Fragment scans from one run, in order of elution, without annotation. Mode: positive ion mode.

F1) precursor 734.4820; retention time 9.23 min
369.999 3.85 / 218.863 14.28 / 218.837 5.55 / 185.160 37.79 / 183.163 31.74 / 147.185 11.40 /
75.100 4.32 / 74.097 100.00

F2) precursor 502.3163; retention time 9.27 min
415.170 3.87 / 303.335 4.94 / 74.097 100.00 / 57.071 10.89

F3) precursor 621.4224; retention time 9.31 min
219.010 4.81 / 185.159 11.28 / 183.162 50.88 / 147.185 9.64 / 74.097 100.00

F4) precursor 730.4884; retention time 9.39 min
401.294 2.65 / 292.229 4.14 / 223.208 3.08 / 185.159 15.39 / 183.162 85.11 / 147.186 14.55 /
74.097 100.00 / 57.071 2.61

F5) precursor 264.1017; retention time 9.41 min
264.102 100.00 / 259.065 4.31 / 234.092 8.38 / 233.083 24.57 / 217.230 9.68 / 217.204 27.20

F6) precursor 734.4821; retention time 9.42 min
189.781 3.27 / 185.159 39.48 / 183.162 41.16 / 147.186 9.61 / 75.101 3.04 / 74.097 100.00 /
57.071 5.21

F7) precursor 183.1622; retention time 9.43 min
177.956 7.25 / 159.969 32.30 / 155.975 14.72 / 155.085 4.68 / 154.990 5.14 / 148.977 5.24 /
141.959 13.85 / 131.974 46.22 / 118.992 6.72 / 113.964 100.00 / 105.034 9.09 / 102.948 5.26 /
97.969 9.81 / 90.948 17.02 / 74.097 75.05 / 72.938 35.86 / 57.071 8.95 / 56.943 14.99

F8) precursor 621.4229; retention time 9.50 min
303.337 3.13 / 185.159 11.31 / 183.162 52.00 / 147.185 8.44 / 74.097 100.00

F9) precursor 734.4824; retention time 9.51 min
698.525 3.33 / 294.228 3.47 / 185.159 45.12 / 183.162 52.39 / 161.945 2.97 / 147.186 14.45 /
75.071 3.05 / 74.097 100.00

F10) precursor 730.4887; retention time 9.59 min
403.292 2.55 / 292.228 3.86 / 185.159 15.84 / 183.162 85.21 / 147.186 13.02 / 74.097 100.00

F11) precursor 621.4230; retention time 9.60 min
185.159 10.14 / 183.162 50.34 / 147.186 10.30 / 74.097 100.00 / 57.071 2.78

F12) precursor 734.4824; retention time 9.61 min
272.054 3.17 / 219.975 13.23 / 200.876 3.44 / 185.159 43.41 / 183.162 54.54 / 147.186 9.19 /
82.001 2.76 / 74.097 100.00 / 69.971 3.19

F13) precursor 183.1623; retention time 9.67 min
177.956 5.73 / 159.969 26.73 / 155.975 8.68 / 154.990 5.46 / 148.977 5.67 / 141.959 15.67 /
137.002 7.37 / 131.974 46.58 / 118.991 5.13 / 118.968 6.42 / 113.964 100.00 / 105.034 5.20 /
97.969 8.48 / 90.948 15.83 / 74.097 71.97 / 72.938 32.57 / 57.071 9.14 / 56.943 14.45

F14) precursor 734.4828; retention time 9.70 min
529.077 2.96 / 405.291 3.53 / 287.260 3.07 / 280.288 2.45 / 185.159 45.97 / 183.162 38.72 /
161.828 2.19 / 147.185 10.77 / 74.097 100.00 / 57.071 3.37 / 51.926 2.39

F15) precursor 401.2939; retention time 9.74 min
362.654 2.70 / 355.227 2.37 / 343.132 30.57 / 225.274 3.87 / 183.163 11.22 / 83.086 2.06 /
80.948 8.73 / 74.097 100.00 / 57.071 3.47 / 56.923 2.38

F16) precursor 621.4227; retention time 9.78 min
220.832 2.92 / 185.159 13.21 / 183.162 49.93 / 147.185 9.91 / 74.097 100.00

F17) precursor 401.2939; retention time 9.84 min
343.132 21.25 / 183.162 12.47 / 147.186 5.58 / 81.070 2.21 / 80.948 5.30 / 74.097 100.00 /
57.071 3.85

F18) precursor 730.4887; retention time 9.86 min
403.290 2.48 / 294.224 3.11 / 292.226 3.26 / 185.159 15.15 / 183.162 87.89 / 147.186 15.82 /
74.097 100.00 / 57.071 2.11

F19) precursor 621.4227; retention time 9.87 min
621.421 7.86 / 185.159 12.10 / 183.162 50.44 / 147.185 9.10 / 74.097 100.00 / 57.071 2.26

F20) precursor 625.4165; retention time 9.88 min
513.801 4.90 / 445.520 4.76 / 193.838 4.67 / 185.159 24.85 / 183.162 17.69 / 172.831 4.72 /
147.185 11.19 / 74.097 100.00

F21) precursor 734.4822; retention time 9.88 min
694.635 2.91 / 560.329 3.32 / 303.338 4.62 / 294.225 3.61 / 185.159 48.24 / 183.162 40.28 /
147.185 13.12 / 75.100 4.32 / 74.097 100.00

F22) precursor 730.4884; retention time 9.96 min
403.292 2.82 / 401.292 3.27 / 303.330 3.52 / 294.227 3.01 / 292.228 4.77 / 185.159 16.59 /
183.162 91.89 / 147.186 13.50 / 74.097 100.00 / 57.071 2.37

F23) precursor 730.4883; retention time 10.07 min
403.290 2.59 / 292.230 4.68 / 185.159 14.55 / 183.162 73.10 / 147.186 11.96 / 74.097 100.00 /
57.071 2.07

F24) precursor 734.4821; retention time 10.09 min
352.766 2.95 / 337.233 3.26 / 294.225 6.30 / 185.159 46.73 / 184.165 3.13 / 183.162 57.81 /
147.185 13.60 / 80.948 3.57 / 74.097 100.00 / 55.039 2.78

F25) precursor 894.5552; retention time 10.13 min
591.404 5.67 / 403.288 18.65 / 401.292 12.76 / 332.328 6.20 / 303.324 6.06 / 294.222 5.17 /
292.227 7.56 / 249.870 5.84 / 218.027 34.74 / 185.159 35.64 / 183.163 100.00 / 147.185 22.75 /
136.009 5.31 / 89.066 4.29 / 74.097 93.65

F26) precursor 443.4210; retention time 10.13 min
339.091 9.04 / 95.086 5.83 / 74.097 100.00 / 57.071 17.87

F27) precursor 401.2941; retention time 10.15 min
343.131 3.55 / 303.343 2.88 / 217.794 7.41 / 217.768 4.69 / 183.162 10.84 / 147.185 4.67 /
80.948 2.33 / 74.097 100.00 / 57.071 2.55

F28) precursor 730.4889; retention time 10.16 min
403.296 2.24 / 294.226 2.26 / 292.228 4.75 / 217.004 9.11 / 185.159 16.14 / 183.162 87.26 /
147.186 11.59 / 74.097 100.00

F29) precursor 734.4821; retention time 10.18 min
594.848 2.45 / 294.225 4.50 / 188.976 2.45 / 185.159 43.99 / 184.165 4.02 / 183.162 46.97 /
157.130 2.33 / 147.186 13.57 / 86.111 2.59 / 74.097 100.00 / 58.002 2.45 / 57.071 3.20

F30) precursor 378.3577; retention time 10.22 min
303.340 2.34 / 242.990 19.30 / 74.097 100.00 / 57.071 10.63

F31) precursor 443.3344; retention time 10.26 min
443.339 100.00 / 385.181 8.07 / 372.863 4.82 / 217.104 26.34 / 80.948 3.78 / 75.101 4.70 /
74.097 18.18

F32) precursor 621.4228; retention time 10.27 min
185.159 11.20 / 183.162 48.49 / 147.186 11.22 / 74.097 100.00 / 57.071 2.18

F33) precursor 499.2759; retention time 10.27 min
372.161 2.87 / 303.343 4.41 / 248.781 2.55 / 216.976 7.80 / 216.950 17.47 / 186.967 2.69 /
181.911 2.67 / 123.910 2.52 / 93.900 2.55 / 74.097 100.00 / 57.071 13.38 / 56.939 2.30

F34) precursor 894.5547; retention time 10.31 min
403.291 21.90 / 401.293 13.95 / 303.345 5.14 / 303.313 4.02 / 294.224 7.09 / 292.228 9.48 /
185.159 23.03 / 183.162 100.00 / 165.998 3.91 / 147.185 19.46 / 74.097 69.34

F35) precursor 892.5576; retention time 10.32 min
613.960 5.33 / 403.289 15.86 / 401.294 26.34 / 303.345 5.73 / 303.311 7.69 / 302.294 4.65 /
292.227 5.82 / 252.781 4.24 / 217.075 36.45 / 216.870 4.22 / 185.159 9.41 / 185.080 4.72 /
183.162 100.00 / 156.031 4.39 / 147.186 10.91 / 125.118 3.72 / 80.948 4.58 / 74.097 84.77

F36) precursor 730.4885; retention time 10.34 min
403.291 2.71 / 401.293 2.85 / 294.226 3.02 / 292.228 5.39 / 185.159 15.82 / 183.162 96.63 /
147.186 14.78 / 74.097 100.00

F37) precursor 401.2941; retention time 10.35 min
343.133 3.09 / 183.163 12.90 / 147.185 4.66 / 80.948 2.21 / 74.097 100.00

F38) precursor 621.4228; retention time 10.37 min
185.159 12.12 / 183.162 47.24 / 147.186 9.88 / 74.097 100.00

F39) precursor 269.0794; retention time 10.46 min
269.079 41.04 / 251.143 2.31 / 227.142 4.86 / 217.020 6.42 / 216.993 4.22 / 213.128 9.42 /
171.081 4.36 / 142.939 100.00 / 95.086 2.16 / 69.070 2.11

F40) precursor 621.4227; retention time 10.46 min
303.342 2.36 / 185.159 13.17 / 183.162 55.71 / 147.186 9.66 / 74.097 100.00 / 57.071 2.10

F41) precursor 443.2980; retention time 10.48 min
443.294 100.00 / 385.292 14.44 / 303.328 6.54 / 269.081 19.68 / 217.825 19.96 / 142.939 4.83 /
80.948 22.47 / 74.097 5.80

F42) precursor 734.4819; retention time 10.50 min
335.976 3.16 / 303.342 3.78 / 297.345 2.89 / 217.761 10.94 / 185.159 49.19 / 183.162 51.03 /
177.814 2.53 / 147.186 11.64 / 80.948 4.83 / 75.101 3.73 / 74.097 100.00

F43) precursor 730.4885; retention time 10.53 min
403.290 2.19 / 401.296 2.59 / 294.224 2.39 / 292.227 5.11 / 185.159 12.77 / 183.162 75.93 /
147.185 14.93 / 74.097 100.00

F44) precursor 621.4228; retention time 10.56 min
185.159 13.38 / 183.162 55.66 / 147.186 10.29 / 74.097 100.00

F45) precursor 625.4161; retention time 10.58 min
303.326 6.64 / 217.140 28.27 / 196.188 3.43 / 185.160 41.60 / 183.163 26.86 / 147.186 8.03 /
138.184 3.41 / 74.097 100.00 / 70.913 3.72

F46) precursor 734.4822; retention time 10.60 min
303.333 2.16 / 294.225 4.27 / 292.226 3.28 / 219.019 7.51 / 185.159 39.38 / 184.165 2.62 /
183.162 40.36 / 147.186 10.74 / 80.948 2.76 / 75.100 2.21 / 74.097 100.00

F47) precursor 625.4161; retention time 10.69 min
555.982 2.47 / 318.383 2.76 / 218.183 13.16 / 214.759 2.46 / 185.159 33.33 / 184.166 2.82 /
183.162 17.61 / 147.185 7.29 / 74.097 100.00

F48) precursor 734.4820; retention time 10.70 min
499.884 2.08 / 475.399 2.10 / 303.324 4.47 / 185.159 39.43 / 183.162 41.33 / 147.186 9.27 /
89.094 2.06 / 80.948 2.60 / 74.097 100.00 / 57.071 2.54

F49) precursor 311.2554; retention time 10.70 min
311.256 100.00 / 113.964 3.35 / 95.871 3.71 / 95.086 3.87 / 88.000 3.25 / 82.945 4.22 /
81.070 4.94 / 80.948 10.91

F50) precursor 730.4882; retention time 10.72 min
403.291 2.26 / 292.227 4.13 / 185.159 15.95 / 183.162 76.37 / 147.185 12.16 / 74.097 100.00 /
57.071 2.30

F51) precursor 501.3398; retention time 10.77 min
501.334 100.00 / 303.328 15.04 / 74.097 35.11 / 59.990 5.95

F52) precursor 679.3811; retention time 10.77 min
352.183 7.94 / 350.186 5.08 / 303.342 5.76 / 303.307 3.68 / 243.118 5.32 / 241.120 10.49 /
205.145 13.70 / 185.161 3.04 / 183.162 15.65 / 159.963 2.82 / 147.186 3.04 / 134.052 11.85 /
132.055 63.04 / 124.030 2.64 / 96.079 7.79 / 89.920 2.51 / 74.097 100.00 / 57.071 4.32

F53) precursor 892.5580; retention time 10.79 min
715.138 3.52 / 565.771 3.46 / 463.820 3.81 / 403.290 11.59 / 401.293 18.20 / 292.227 7.15 /
223.147 3.06 / 196.957 3.19 / 185.159 16.54 / 183.162 100.00 / 147.185 14.26 / 89.060 3.80 /
75.100 3.19 / 74.097 83.11

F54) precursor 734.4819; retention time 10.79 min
403.290 2.03 / 303.326 2.08 / 294.223 4.33 / 185.159 52.54 / 184.165 2.60 / 183.162 49.39 /
147.186 12.54 / 75.100 2.84 / 74.097 100.00

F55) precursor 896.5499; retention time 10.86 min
554.013 2.00 / 446.137 2.15 / 405.288 12.76 / 403.291 26.71 / 401.295 11.07 / 294.225 7.12 /
292.228 5.11 / 185.159 50.73 / 184.165 5.44 / 183.162 84.52 / 147.186 17.93 / 75.100 5.03 /
74.097 100.00

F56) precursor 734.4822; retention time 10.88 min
405.287 2.82 / 294.225 5.24 / 185.159 52.34 / 184.166 3.74 / 183.162 54.15 / 147.186 13.88 /
75.101 2.38 / 74.097 100.00

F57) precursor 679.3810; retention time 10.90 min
352.185 4.15 / 350.186 4.09 / 243.118 3.23 / 241.122 8.94 / 205.144 11.10 / 185.158 3.67 /
183.163 14.72 / 147.186 4.17 / 134.052 12.85 / 132.055 66.89 / 96.079 4.50 / 75.100 2.03 /
74.097 100.00 / 57.070 4.35

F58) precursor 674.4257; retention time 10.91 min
528.177 3.40 / 303.319 5.89 / 294.108 3.08 / 217.153 32.89 / 185.159 10.13 / 183.162 49.76 /
147.185 7.25 / 74.097 100.00 / 57.070 4.46 / 50.959 3.10

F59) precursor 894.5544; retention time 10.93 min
425.137 3.35 / 405.287 4.19 / 403.292 32.62 / 401.293 22.14 / 303.353 4.08 / 303.316 4.35 /
294.224 7.07 / 292.229 7.72 / 185.160 32.18 / 183.162 99.61 / 147.185 19.13 / 95.026 3.01 /
75.100 3.84 / 74.097 100.00

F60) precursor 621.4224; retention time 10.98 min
185.159 11.61 / 183.162 51.51 / 147.186 9.64 / 74.097 100.00

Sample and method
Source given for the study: environmental samples
Mass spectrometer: Q Exactive
Preparation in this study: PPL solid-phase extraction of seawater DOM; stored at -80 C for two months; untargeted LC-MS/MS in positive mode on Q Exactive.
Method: LC-MS/MS positive mode, Q Exactive
Setting: CTD cast seawater
Material: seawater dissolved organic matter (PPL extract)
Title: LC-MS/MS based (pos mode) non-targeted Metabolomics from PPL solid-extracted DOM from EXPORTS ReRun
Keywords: dom, EXPORTS, Marine Metabolomics
Repository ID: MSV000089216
